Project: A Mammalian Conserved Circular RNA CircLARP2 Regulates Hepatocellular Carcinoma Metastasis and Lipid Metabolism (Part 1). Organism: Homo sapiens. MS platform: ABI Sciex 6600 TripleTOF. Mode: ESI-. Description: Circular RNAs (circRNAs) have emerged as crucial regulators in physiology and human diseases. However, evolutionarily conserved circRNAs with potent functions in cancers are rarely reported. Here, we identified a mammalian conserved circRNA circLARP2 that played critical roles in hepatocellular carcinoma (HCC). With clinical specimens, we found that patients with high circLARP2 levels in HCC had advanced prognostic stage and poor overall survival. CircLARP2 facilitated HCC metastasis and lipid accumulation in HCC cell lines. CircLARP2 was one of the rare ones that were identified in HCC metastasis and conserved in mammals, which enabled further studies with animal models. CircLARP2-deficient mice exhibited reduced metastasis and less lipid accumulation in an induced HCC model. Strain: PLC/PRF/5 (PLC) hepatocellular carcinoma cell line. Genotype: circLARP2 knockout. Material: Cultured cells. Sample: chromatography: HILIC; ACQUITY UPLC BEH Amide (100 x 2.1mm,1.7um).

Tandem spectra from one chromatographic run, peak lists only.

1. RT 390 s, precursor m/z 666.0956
110.981/25; 337.022/25; 337.043/100; 346.054/25; 398.995/25; 408.154/50; 554.096/25; 635.035/25; 648.093/25

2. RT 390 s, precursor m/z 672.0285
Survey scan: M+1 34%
111.019/100; 134.045/33; 305.026/100; 328.044/67; 337.030/33; 386.995/33; 408.007/33; 422.928/33; 435.161/33; 478.018/33; 522.037/67; 522.053/33; 536.962/33; 666.102/100

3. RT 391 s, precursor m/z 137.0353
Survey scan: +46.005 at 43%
93.042/100

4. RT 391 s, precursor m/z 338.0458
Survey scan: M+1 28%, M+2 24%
84.041/4; 84.052/4; 93.047/7; 110.072/4; 131.046/4; 137.033/5; 143.046/5; 154.059/100; 161.058/4; 162.026/23; 176.046/13

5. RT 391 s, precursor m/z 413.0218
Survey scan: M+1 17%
61.990/15; 134.045/100; 135.039/7; 154.063/30; 176.042/7; 195.047/7; 328.042/22; 339.141/7

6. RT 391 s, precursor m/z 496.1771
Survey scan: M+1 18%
154.061/100

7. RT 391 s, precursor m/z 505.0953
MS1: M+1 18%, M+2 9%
134.048/41; 154.061/100; 328.042/21; 461.180/4

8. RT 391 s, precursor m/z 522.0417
78.960/89; 96.969/30; 134.046/100; 154.058/30; 174.975/30; 193.006/30; 211.005/30; 310.031/30; 328.034/45; 346.043/45; 346.062/45; 408.010/45; 426.014/30; 522.040/45

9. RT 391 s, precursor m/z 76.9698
59.963/67; 59.970/100; 76.970/67

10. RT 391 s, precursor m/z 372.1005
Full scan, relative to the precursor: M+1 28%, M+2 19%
75.009/21; 129.016/14; 131.081/27; 144.115/14; 154.063/14; 173.101/27; 177.035/14; 184.112/14; 195.053/100; 201.137/21; 243.142/14; 243.160/14; 272.086/14; 287.125/14

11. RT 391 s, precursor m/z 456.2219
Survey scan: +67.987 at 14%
59.015/67; 95.021/33; 114.056/33; 115.048/33; 176.035/33; 190.070/33; 194.034/33; 195.046/100; 195.053/33; 208.016/33; 287.134/33; 329.150/33; 351.107/33; 456.224/67

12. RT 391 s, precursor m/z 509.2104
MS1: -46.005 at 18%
155.064/100; 168.084/50; 183.040/50; 214.088/100; 244.085/100; 258.109/100; 288.111/50; 288.126/50; 333.052/50; 422.172/50; 509.218/100

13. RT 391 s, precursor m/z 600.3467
154.060/16; 214.086/8; 256.138/8; 314.191/8; 465.178/8; 525.276/16; 556.322/81; 557.306/8; 569.302/8; 600.347/100

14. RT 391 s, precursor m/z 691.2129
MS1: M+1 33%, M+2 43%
556.312/22; 556.332/22; 600.327/11; 631.164/11; 631.207/11; 691.213/100

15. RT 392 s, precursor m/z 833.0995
328.050/10; 556.298/10; 631.065/10; 656.056/52; 656.081/21; 657.053/10; 678.000/10; 678.018/31; 678.058/10; 679.145/10; 691.191/21; 833.107/100

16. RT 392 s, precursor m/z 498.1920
131.036/4; 137.038/8; 154.061/100; 155.061/8; 155.075/4; 156.065/4; 193.033/4; 343.115/8; 469.206/4

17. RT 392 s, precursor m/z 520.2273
104.032/7; 119.031/7; 154.061/30; 253.082/11; 270.101/7; 270.118/7; 283.096/7; 287.139/7; 300.123/11; 328.044/7; 365.044/7; 370.163/14; 370.179/7; 400.180/100

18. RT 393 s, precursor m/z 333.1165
78.959/100; 93.045/10; 96.966/7; 100.034/3; 109.040/7; 111.077/3; 139.038/7; 153.003/30; 154.061/14; 155.066/10; 156.072/14; 171.004/70; 213.013/10; 315.044/7

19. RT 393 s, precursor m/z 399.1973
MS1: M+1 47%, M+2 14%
78.957/50; 114.056/50; 136.050/75; 152.991/25; 154.061/50; 155.066/50; 156.054/50; 171.009/100; 176.038/25; 177.048/25; 195.083/25; 207.083/50; 212.105/75; 283.188/50

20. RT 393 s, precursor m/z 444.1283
61.993/100; 87.000/50; 87.018/100; 154.065/100; 197.092/50; 207.085/50; 223.014/50; 264.053/50; 359.167/50; 414.229/50

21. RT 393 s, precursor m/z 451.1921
101.023/20; 145.099/20; 154.063/100; 176.046/20; 188.934/20; 214.043/20; 244.123/40; 274.135/40; 291.000/40; 331.108/20; 352.048/20; 391.086/20

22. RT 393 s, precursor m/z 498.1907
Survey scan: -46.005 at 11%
154.061/100; 155.069/4; 156.067/4; 343.109/4; 343.133/6; 469.197/4

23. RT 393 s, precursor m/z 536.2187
141.063/6; 154.065/100; 155.068/13; 193.032/6; 317.969/6; 343.112/6; 351.136/19; 359.170/13; 360.137/6; 469.194/6; 492.171/13

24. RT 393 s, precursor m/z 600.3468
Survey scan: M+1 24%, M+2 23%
154.067/32; 314.194/11; 351.128/11; 428.256/11; 525.263/11; 556.332/93; 557.293/11; 557.340/21; 569.299/11; 582.307/11; 600.344/100

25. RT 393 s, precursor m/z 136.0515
80.968/100

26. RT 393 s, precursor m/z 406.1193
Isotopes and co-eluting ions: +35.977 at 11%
59.019/50; 61.990/100; 63.990/25; 89.018/25; 154.065/25; 210.041/25; 214.045/25; 251.056/25

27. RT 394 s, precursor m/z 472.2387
100.037/25; 101.025/25; 114.051/25; 118.052/25; 145.061/50; 154.067/25; 173.094/25; 228.096/100; 283.143/75; 354.205/75; 428.213/75; 449.181/100; 454.237/50; 472.239/75

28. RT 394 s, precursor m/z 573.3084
115.051/15; 145.063/45; 241.157/15; 359.162/15; 409.058/15; 428.219/15; 472.233/30; 472.254/15; 543.298/100; 544.287/15; 555.292/15

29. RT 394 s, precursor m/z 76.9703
59.968/100; 76.967/100

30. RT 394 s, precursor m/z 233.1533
59.015/100; 154.470/33; 154.949/33

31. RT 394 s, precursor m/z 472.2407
115.048/50; 119.034/25; 131.046/25; 145.065/75; 154.060/50; 167.078/25; 176.036/25; 184.102/25; 185.057/25; 228.098/75; 283.141/50; 428.204/100; 449.169/75; 449.193/75

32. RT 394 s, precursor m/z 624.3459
115.045/11; 145.053/5; 145.063/5; 428.201/5; 449.175/5; 472.239/11; 580.325/21; 580.345/5; 581.321/5; 624.349/100

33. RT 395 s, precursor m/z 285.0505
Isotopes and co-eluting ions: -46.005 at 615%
78.960/13; 156.016/100

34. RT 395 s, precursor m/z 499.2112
111.021/8; 153.064/8; 154.063/68; 155.068/23; 171.077/16; 211.008/8; 228.096/16; 285.112/8; 344.099/8; 364.151/8; 394.163/16; 439.201/31; 451.196/16; 469.206/100

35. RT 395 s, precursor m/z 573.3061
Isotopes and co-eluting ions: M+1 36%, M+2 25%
100.034/9; 148.040/9; 154.060/9; 196.105/9; 210.125/17; 241.168/34; 351.094/9; 409.050/9; 461.169/9; 499.301/17; 505.202/9; 543.285/96; 544.287/9; 573.302/100

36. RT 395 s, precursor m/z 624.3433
111.015/33; 211.004/33; 305.009/33; 403.002/33; 499.015/33; 573.316/33; 580.318/100; 581.317/33; 607.312/33; 611.044/100; 612.044/33

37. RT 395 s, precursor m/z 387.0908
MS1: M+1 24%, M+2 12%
70.031/12; 93.045/12; 150.018/12; 154.060/100; 166.050/24; 166.095/12; 176.044/12; 188.060/12; 210.033/89; 210.086/24; 211.003/12; 272.212/12; 327.065/12

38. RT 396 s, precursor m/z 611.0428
78.955/4; 96.975/8; 111.019/33; 154.061/8; 192.994/8; 210.997/16; 287.001/12; 305.007/12; 305.022/16; 323.027/8; 384.991/8; 499.009/16; 499.034/20; 611.036/100

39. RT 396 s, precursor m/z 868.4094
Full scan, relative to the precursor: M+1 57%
111.021/8; 154.060/8; 326.989/8; 633.019/25; 633.058/17; 633.150/8; 642.348/8; 808.379/8; 838.437/8; 851.085/8; 868.422/100

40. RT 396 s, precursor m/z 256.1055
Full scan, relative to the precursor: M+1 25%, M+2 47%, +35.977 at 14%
69.009/100; 78.962/100; 96.015/50; 154.058/50

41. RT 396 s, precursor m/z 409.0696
59.014/67; 101.022/33; 143.046/33; 144.049/33; 144.068/33; 154.065/100; 157.055/33; 176.033/33; 176.044/33; 188.055/67; 188.066/33; 210.039/100; 289.076/33; 310.873/33

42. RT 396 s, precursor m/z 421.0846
59.013/20; 78.918/40; 128.034/40; 154.060/40; 157.062/20; 170.041/20; 176.036/20; 188.058/100; 210.031/40

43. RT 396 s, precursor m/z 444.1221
74.027/32; 87.015/100; 96.006/16; 127.049/16; 129.016/49; 145.061/32; 154.058/81; 176.036/16; 176.049/16; 179.041/16; 210.043/32; 264.058/32; 267.064/32; 428.224/32

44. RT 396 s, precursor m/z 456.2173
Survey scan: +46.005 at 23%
87.007/67; 97.041/33; 114.057/67; 129.014/33; 136.047/33; 145.065/100; 154.058/33; 170.042/33; 176.038/33; 176.051/33; 195.095/100; 245.111/33; 269.119/67; 292.046/67

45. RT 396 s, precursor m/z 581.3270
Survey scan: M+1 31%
154.061/18; 165.099/9; 181.095/9; 225.084/18; 245.109/9; 339.172/18; 355.234/18; 404.159/9; 405.083/9; 466.270/9; 491.171/9; 505.294/9; 549.298/18; 581.327/100

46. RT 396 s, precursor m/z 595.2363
134.050/22; 154.061/55; 197.072/11; 197.088/44; 339.167/22; 404.156/11; 418.185/100; 418.206/22; 419.183/11; 431.050/22; 438.777/11; 440.191/22; 581.334/33; 595.229/22

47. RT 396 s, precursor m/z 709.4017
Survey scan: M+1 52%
437.259/2; 489.204/2; 520.992/2; 590.053/2; 620.353/2; 631.143/3; 632.153/2; 633.019/3; 679.409/3; 709.400/100

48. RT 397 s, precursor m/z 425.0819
59.016/26; 89.021/26; 97.037/13; 100.037/13; 127.050/26; 134.043/13; 154.061/13; 171.028/39; 171.039/100; 171.081/26; 197.098/79; 211.996/26; 215.064/52; 249.056/39

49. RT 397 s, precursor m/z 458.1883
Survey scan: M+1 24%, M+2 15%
87.010/24; 96.972/12; 100.037/12; 110.069/24; 114.054/12; 115.050/37; 145.056/24; 193.111/24; 237.098/100; 312.209/24; 354.223/24; 428.207/37; 428.218/24; 458.192/49

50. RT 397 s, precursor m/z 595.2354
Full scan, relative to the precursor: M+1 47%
134.045/100; 154.056/50; 210.993/50; 214.037/50; 214.045/50; 237.093/100; 286.972/50; 320.122/50; 359.031/50; 418.182/100; 419.171/50; 440.155/50; 565.269/50

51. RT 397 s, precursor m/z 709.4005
154.061/2; 285.047/2; 437.268/4; 437.280/2; 489.192/2; 489.229/2; 595.238/2; 631.132/4; 632.160/2; 649.321/2; 679.383/4; 679.416/2; 680.328/2; 709.399/100

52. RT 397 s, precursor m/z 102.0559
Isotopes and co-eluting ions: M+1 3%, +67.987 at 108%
61.987/100

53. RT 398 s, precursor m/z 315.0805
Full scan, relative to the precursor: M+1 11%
102.055/49; 128.036/39; 146.044/100; 168.025/40

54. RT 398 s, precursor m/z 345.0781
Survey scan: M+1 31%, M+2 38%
59.010/7; 72.008/7; 88.044/7; 93.045/7; 100.037/7; 112.039/7; 136.047/7; 137.032/7; 147.051/7; 154.065/100; 167.078/7; 168.024/7; 176.051/7; 198.123/7

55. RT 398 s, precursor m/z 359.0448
100.041/3; 150.017/3; 168.027/100; 174.040/3; 272.093/9; 359.044/23

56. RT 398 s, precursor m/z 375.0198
100.037/5; 126.020/7; 145.100/9; 158.125/5; 168.025/100; 184.003/7; 215.151/5; 301.151/12; 359.039/7; 359.058/5; 375.020/19

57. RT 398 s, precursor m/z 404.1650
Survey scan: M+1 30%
59.016/50; 61.986/50; 71.010/25; 71.019/25; 82.032/25; 89.025/25; 100.040/75; 101.027/50; 109.032/25; 119.034/50; 142.049/25; 165.035/25; 177.041/50; 183.076/100

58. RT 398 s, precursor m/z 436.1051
87.008/100; 129.017/75; 146.039/50; 168.025/25; 214.082/25; 256.029/25; 267.080/75; 288.094/25

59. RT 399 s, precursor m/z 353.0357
74.021/4; 84.044/4; 96.956/4; 102.057/49; 128.034/46; 145.098/4; 146.043/100; 146.936/4; 168.024/7; 186.021/4; 188.982/4; 198.002/4; 251.972/4; 335.013/7

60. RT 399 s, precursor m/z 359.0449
59.016/3; 88.042/7; 100.038/5; 102.060/3; 114.024/5; 128.037/3; 130.049/5; 146.046/5; 168.029/100; 174.043/15; 185.068/3; 197.056/3; 211.081/3; 272.095/10
